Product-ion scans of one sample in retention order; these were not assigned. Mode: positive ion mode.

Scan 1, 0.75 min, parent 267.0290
strong (>30%): 98.9762 104.1069
medium (5-30%): 158.9974 221.0366 161.0127 124.9914 179.0219 131.0044 155.0049 128.9841 143.0013 239.0357 122.0695 85.0302 99.9753 182.9642 84.9590 87.0457 149.0186 60.0820 148.0119
weak (<5%): 71.0089 116.9895 176.0188

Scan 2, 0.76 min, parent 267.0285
strong (>30%): 98.9759
medium (5-30%): 104.1067 124.9892 221.0325 161.0112 159.0012 179.0229 239.0467 112.9900 143.0035 56.9632 131.0012 116.9845 177.0018 85.0342
weak (<5%): 173.0135 169.0393 81.0367

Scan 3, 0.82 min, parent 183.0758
strong (>30%): 69.0331
medium (5-30%): 85.0281 83.0489 111.0437 99.0446 81.0334 70.0364 129.0492 71.0526
weak (<5%): 73.0286 81.0725

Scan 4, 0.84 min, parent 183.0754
strong (>30%): 69.0337 85.0267
medium (5-30%): 83.0485 73.0267 91.0538 99.0398 111.0482 123.0440 71.0479 87.0439 70.0355
weak (<5%): 107.0532 119.0464 125.0047

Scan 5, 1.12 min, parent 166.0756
strong (>30%): 120.0812 103.0533
medium (5-30%): 84.9591 77.0375 91.0543 93.0698 104.0559 121.0825 99.0312 112.0197 79.0546 123.0766 85.0259

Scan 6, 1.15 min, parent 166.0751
strong (>30%): 120.0791 103.0546
medium (5-30%): 93.0689 77.0376 104.0560 91.0553 121.0849 79.0522
weak (<5%): 84.9565

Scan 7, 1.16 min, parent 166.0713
strong (>30%): 120.0805 103.0531
medium (5-30%): 79.0526 77.0378 93.0671 91.0559 84.9585 119.0738 107.0519

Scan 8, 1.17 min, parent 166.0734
strong (>30%): 120.0806 103.0555
medium (5-30%): 77.0379 93.0699 121.0824 91.0527 79.0520 84.9576 107.0490 95.0508

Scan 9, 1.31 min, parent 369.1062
strong (>30%): 177.0549
medium (5-30%): 145.0291 178.0620

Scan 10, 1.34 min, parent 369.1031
strong (>30%): 177.0545
medium (5-30%): 145.0279 178.0564 117.0321

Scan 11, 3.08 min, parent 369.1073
strong (>30%): 177.0548
medium (5-30%): 145.0302 178.0577

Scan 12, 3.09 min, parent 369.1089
strong (>30%): 177.0542
medium (5-30%): 145.0285 178.0574
weak (<5%): 117.0330

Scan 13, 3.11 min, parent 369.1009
strong (>30%): 177.0547
medium (5-30%): 145.0289 178.0594

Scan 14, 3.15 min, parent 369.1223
strong (>30%): 177.0546
medium (5-30%): 145.0272 178.0576
weak (<5%): 117.0392

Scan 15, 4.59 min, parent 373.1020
strong (>30%): 105.0332
medium (5-30%): 179.0706 141.0166 85.0288 106.0353 197.0824 180.0817 177.0561 123.0407
weak (<5%): 95.0107 113.0286 160.0326

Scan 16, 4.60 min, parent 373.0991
strong (>30%): 105.0330
medium (5-30%): 179.0675 197.0817 106.0357 141.0135 77.0384
weak (<5%): 180.0905

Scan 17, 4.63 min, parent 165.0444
strong (>30%): 91.0540 119.0481
medium (5-30%): 147.0450 65.0386 120.0557 89.0369 92.0582 77.0382 95.0471 81.9164

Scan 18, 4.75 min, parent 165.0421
strong (>30%): 91.0532 119.0489
medium (5-30%): 147.0441 65.0352 120.0502 89.0359 77.0370 92.0600 148.0432

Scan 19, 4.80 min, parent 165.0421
strong (>30%): 91.0543 119.0494 147.0441
medium (5-30%): 65.0387 92.0567 120.0501

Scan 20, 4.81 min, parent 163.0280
strong (>30%): 91.0540 119.0491 89.0380
medium (5-30%): 147.0448 65.0397 77.0379 117.0327 103.0539 135.0402 95.0486

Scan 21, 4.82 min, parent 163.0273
strong (>30%): 91.0541 119.0490
medium (5-30%): 89.0395 147.0475 117.0368 65.0379 77.0395
weak (<5%): 95.0444

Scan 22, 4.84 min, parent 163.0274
strong (>30%): 91.0535 119.0489 89.0392
medium (5-30%): 147.0406 123.0461 117.0363 65.0386
weak (<5%): 90.0487 103.0474 95.0589 63.0209

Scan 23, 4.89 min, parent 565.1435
strong (>30%): 427.1012 511.1245 409.0926 529.1312 499.1208 445.1108 469.1128 547.1322 379.0844
medium (5-30%): 457.1123 548.1339 493.1085 530.1321 481.1118 512.1274 415.1001 355.0760 428.1135 451.1026 446.1135 397.0948 421.0877 439.1114 494.1189 391.0859 428.1620 500.1166 531.1328

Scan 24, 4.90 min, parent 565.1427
strong (>30%): 427.1006 529.1288 409.0875 511.1229 481.1068 547.1462 445.1154 469.1094 410.0967 457.1064 379.0806 499.1222
medium (5-30%): 427.1583 397.0922 428.1032 325.0686 493.1116 391.0747 421.0870 439.1101 500.1295 512.1302 451.1019 530.1338 458.1152 475.1220 452.0995 482.1143

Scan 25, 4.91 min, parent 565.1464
strong (>30%): 511.1192 427.1053 409.0883 529.1248 547.1404 379.0845 499.1269 445.1048 469.1167 530.1369 457.1066 451.1050 481.1071
medium (5-30%): 493.1103 415.0957 397.0948 475.1160 325.0734 391.0901 355.0832 410.1066 512.1339 307.0559 445.1673 439.0899 428.1133 500.1371 470.1087

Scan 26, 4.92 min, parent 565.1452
strong (>30%): 427.1006 529.1392 511.1239 409.0910 547.1426 445.1140 469.1116 499.1249 493.1107 397.0959 379.0814 481.1132 457.1141
medium (5-30%): 530.1322 451.0967 391.0739 325.0684 428.1130 410.0974 548.1505 355.0818 512.1260 475.1133 439.1056 337.0712 415.1035 470.1175 458.1418

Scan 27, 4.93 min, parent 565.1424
strong (>30%): 427.1024 529.1326 409.0916 547.1429 511.1186 499.1196 493.1130 469.1128 445.1137 379.0807 397.0878 428.1115 481.1084 457.1136
medium (5-30%): 548.1539 410.0978 512.1259 415.1015 325.0722 439.0963 355.0784 451.0996 530.1405 337.0641 421.0990 391.0845 470.1096 433.0973

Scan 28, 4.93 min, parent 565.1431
strong (>30%): 427.0974 511.1182 409.0876 529.1338 499.1199 469.1104 457.1121 547.1418 379.0818 445.1074 481.1107 493.1107 397.0943
medium (5-30%): 512.1246 530.1302 451.1007 415.0943 439.0976 548.1354 470.1097 325.0638 475.1083 421.0953 391.0829 446.1179 410.0896 500.1280 355.0771

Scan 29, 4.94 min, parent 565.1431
strong (>30%): 427.1047 529.1304 511.1242 409.0888 499.1204 469.1104 379.0778 457.1181 547.1428 445.1119 481.1085 397.0912 493.1063
medium (5-30%): 475.1074 428.1067 512.1249 325.0757 451.0976 410.0915 458.1081 548.1506 500.1307 391.0762 530.1424 355.0782 415.0974 439.1074 380.0795

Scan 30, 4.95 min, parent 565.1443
strong (>30%): 511.1219 427.1031 409.0914 529.1265 499.1217 457.1087 469.1154 547.1465 445.1106 379.0845 397.0953 428.1023 481.1115 530.1346 446.1182
medium (5-30%): 325.0694 439.0998 355.0822 493.1277 512.1350 391.0896 337.0700 565.1404 451.1019 475.1051 458.1123 548.1461 398.1025

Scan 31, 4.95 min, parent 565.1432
strong (>30%): 427.0968 409.0906 511.1263 529.1354 547.1444 469.1089 457.1119 499.1209 481.1118 445.1111 379.0757 397.0907 451.0971 428.1060
medium (5-30%): 530.1388 512.1255 439.1076 493.1080 548.1495 415.1043 475.1167 325.0681 410.0945 500.1184 398.0918 470.1119 337.0616 391.0772

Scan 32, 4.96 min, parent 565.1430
strong (>30%): 511.1194 409.0904 427.1032 529.1309 547.1450 499.1214 445.1116 457.1123 379.0828 469.1134 397.0928 493.1119 530.1368 481.1044 451.1003
medium (5-30%): 439.1015 512.1352 470.1128 410.0927 548.1476 428.1077 421.1000 391.0841 415.0969 458.1115 475.1108 337.0742 355.0833

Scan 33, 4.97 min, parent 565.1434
strong (>30%): 529.1343 427.1019 511.1194 409.0909 547.1440 445.1096 469.1143 499.1194 379.0833 397.0899 457.1125 493.1093 530.1365 481.1151
medium (5-30%): 415.1033 428.1013 512.1259 325.0707 451.1010 548.1446 439.1029 446.1144 355.0797 500.1309 565.1504 421.0842 475.1102 410.0950

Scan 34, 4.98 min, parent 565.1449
strong (>30%): 409.0914 511.1189 427.1038 529.1345 445.1094 547.1412 469.1132 457.1153 493.1098 499.1227 379.0807 397.0910 481.1108 451.1029 548.1443 428.1078 530.1324
medium (5-30%): 439.0983 415.0966 325.0734 475.1092 512.1288 446.1163 391.0738 421.0898 337.0685 355.0751 470.1095

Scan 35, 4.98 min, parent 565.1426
strong (>30%): 529.1343 511.1206 427.1049 409.0916 547.1464 469.1110 445.1132 499.1195 379.0818 457.1117 481.1113 397.0902 493.1126 451.0961 512.1223 428.1063
medium (5-30%): 530.1359 415.1000 470.1146 548.1480 439.0992 410.0918 337.0669 500.1285 391.0798 475.1083 421.0869 355.0787

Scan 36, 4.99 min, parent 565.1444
strong (>30%): 427.1016 529.1336 409.0917 547.1429 511.1233 469.1115 457.1123 445.1140 397.0911 499.1223 379.0852 481.1107 493.1127 530.1329
medium (5-30%): 512.1304 500.1318 415.1037 548.1447 325.0683 439.1012 451.1014 355.0821 410.0947 428.1055 391.0819 475.1126 421.0934 398.0929

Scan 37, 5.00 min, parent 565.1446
strong (>30%): 427.1007 529.1337 409.0887 511.1226 547.1426 499.1226 445.1128 379.0817 469.1077 457.1119 397.0947 481.1119 512.1215 451.1006 493.1168 530.1340
medium (5-30%): 428.1061 475.1143 410.0953 548.1461 325.0726 439.1008 337.0668 391.0832 421.0909 415.1079 470.1177 446.1189

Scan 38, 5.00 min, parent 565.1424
strong (>30%): 427.1011 409.0927 529.1319 511.1219 547.1458 445.1075 499.1212 469.1109 379.0800 457.1113 481.1116
medium (5-30%): 397.0920 493.1113 439.0959 512.1271 530.1324 451.1020 548.1445 325.0693 415.1027 475.1146 428.1065 355.0824 391.0784 500.1345 446.1194 494.1129 337.0692

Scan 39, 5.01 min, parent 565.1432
strong (>30%): 427.1008 409.0903 529.1310 511.1203 445.1109 547.1434 499.1240 469.1116 379.0809 457.1104 481.1141 397.0923
medium (5-30%): 493.1098 530.1337 439.0959 428.1047 325.0695 512.1307 475.1106 415.1035 451.0975 391.0797 410.0980 548.1549 355.0823 337.0698 470.1165 458.1089

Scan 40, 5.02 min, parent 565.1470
strong (>30%): 427.1004 409.0891 529.1332 511.1275 499.1223 547.1439 445.1092 379.0825 481.1155 457.1089 469.1094
medium (5-30%): 493.1120 512.1253 530.1345 397.0946 451.1006 548.1495 355.0822 428.1029 475.1198 391.0821 500.1172 415.1042 482.1206 565.1459 446.1130 410.0973 325.0718

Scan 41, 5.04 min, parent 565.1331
strong (>30%): 427.1034 511.1220 409.0941 529.1326 379.0795 499.1245 547.1471 469.1102 481.1136 530.1362 445.1104
medium (5-30%): 397.0924 457.1089 428.1072 410.0927 325.0699 512.1325 493.1131 548.1499 391.0787 451.1005 355.0776 415.0977 475.1152 439.0951 494.1162 421.0956 433.0945

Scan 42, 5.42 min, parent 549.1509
strong (>30%): 411.1061 393.0951 495.1273
medium (5-30%): 363.0801 496.1242 513.1418 412.1133 465.1251 309.0749 339.0814 394.1022 459.1206 483.1282 321.0687 514.1307 484.1479 333.0694 495.2281 375.0766 477.1247 364.1438 345.0801 532.1527 441.0903 376.0844 364.0973 466.1215 177.0454

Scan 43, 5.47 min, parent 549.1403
strong (>30%): 411.1033 393.0940 495.1273
medium (5-30%): 513.1412 363.0847 412.1071 375.0798 465.1111 394.1050 459.1316 483.1466 309.0692 364.0879 321.0720 333.0839 531.2224 447.1052 339.1352 532.1582 291.0637 441.1028 417.1137 351.0913 467.1069 376.0885 310.0765 477.1106 209.1566

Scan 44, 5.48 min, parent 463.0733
strong (>30%): 287.0554
medium (5-30%): 288.0558 195.1013 249.1483 257.0461 197.1248
weak (<5%): 167.1115 231.1343

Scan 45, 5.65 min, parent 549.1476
strong (>30%): 411.1048 393.0922 495.1269 363.0841 375.0965 412.1112
medium (5-30%): 465.1173 496.1281 513.1371 441.1122 483.1306 309.0706 394.0993 459.1147 429.0967 477.1313 531.1642 447.0963 466.1230 376.0819 395.1446 321.0774 339.1096 364.0923 460.1103 514.1502 335.0912 340.0831

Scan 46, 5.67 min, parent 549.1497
strong (>30%): 393.0947 411.1080 495.1297 513.1375
medium (5-30%): 375.0809 394.0956 465.1314 496.1280 412.1085 483.1359 363.0929 309.0702 514.1411 321.0750 531.1556 375.1330 459.1265 447.1107 477.1248 417.0988 429.1096 279.0644 345.0811 532.1451 395.0999 339.0778 376.0870 413.1071

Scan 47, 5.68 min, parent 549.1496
strong (>30%): 411.1039 393.0967 495.1236
medium (5-30%): 375.0832 412.1130 363.0857 513.1401 465.1123 309.0747 394.0953 483.1279 496.1413 417.0898 459.1235 477.1087 531.1412 441.1184 339.0892 321.0681 364.0929 429.1091 484.1320 345.1252 466.1246 405.0966 291.0663 376.0892 333.0712

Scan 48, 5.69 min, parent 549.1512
strong (>30%): 411.1058 393.0975 495.1256 465.1149
medium (5-30%): 412.1121 363.0855 513.1401 394.1001 483.1253 375.0855 309.0723 496.1325 459.1174 531.1522 339.0878 364.0969 477.1205 321.0753 514.1610 441.1093 532.1497 483.1914 447.1019 429.1267 291.0627 345.0663 395.1045
weak (<5%): 466.1109

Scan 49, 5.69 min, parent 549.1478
strong (>30%): 411.1055 393.0963 495.1263 363.0818
medium (5-30%): 375.0838 483.1301 513.1415 412.1104 394.0981 459.1270 465.1166 531.1446 496.1307 477.1136 363.1318 514.1559 339.0825 441.1096 466.0989 291.0645 279.0628 376.0949 466.1407 333.0859 309.0696 429.1122 364.0925 321.0744

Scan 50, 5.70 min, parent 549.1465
strong (>30%): 411.1041 393.0942 495.1265 363.0842 513.1355
medium (5-30%): 465.1154 412.1085 483.1260 394.1006 375.0845 441.1137 339.0840 531.1462 459.1208 309.0739 496.1299 333.0700 429.1091 466.1212 417.1026 364.0896 477.1171 484.1277 321.0728 514.1614 291.0693 376.0922 345.0652

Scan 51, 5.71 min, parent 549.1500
strong (>30%): 411.1092 393.0977 495.1302 412.1076 363.0858 513.1411 465.1217
medium (5-30%): 375.0836 394.1004 483.1272 459.1202 477.1174 496.1303 441.1095 466.1166 531.1512 333.0727 309.0762 364.0867 321.0734 417.0958 514.1437 549.1550 484.1318 429.1104 375.1635 447.1110 339.0909

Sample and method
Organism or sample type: Eremophila alternifolia
Acquired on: micrOTOF-Q II
Preparation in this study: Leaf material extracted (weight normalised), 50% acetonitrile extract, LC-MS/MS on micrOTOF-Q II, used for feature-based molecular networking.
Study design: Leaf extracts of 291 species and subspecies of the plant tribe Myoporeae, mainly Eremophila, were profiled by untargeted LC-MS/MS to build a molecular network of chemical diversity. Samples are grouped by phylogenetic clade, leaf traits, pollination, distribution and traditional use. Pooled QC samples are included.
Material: leaf extract
Phylogenetic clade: ag
Setting: eremean
Title: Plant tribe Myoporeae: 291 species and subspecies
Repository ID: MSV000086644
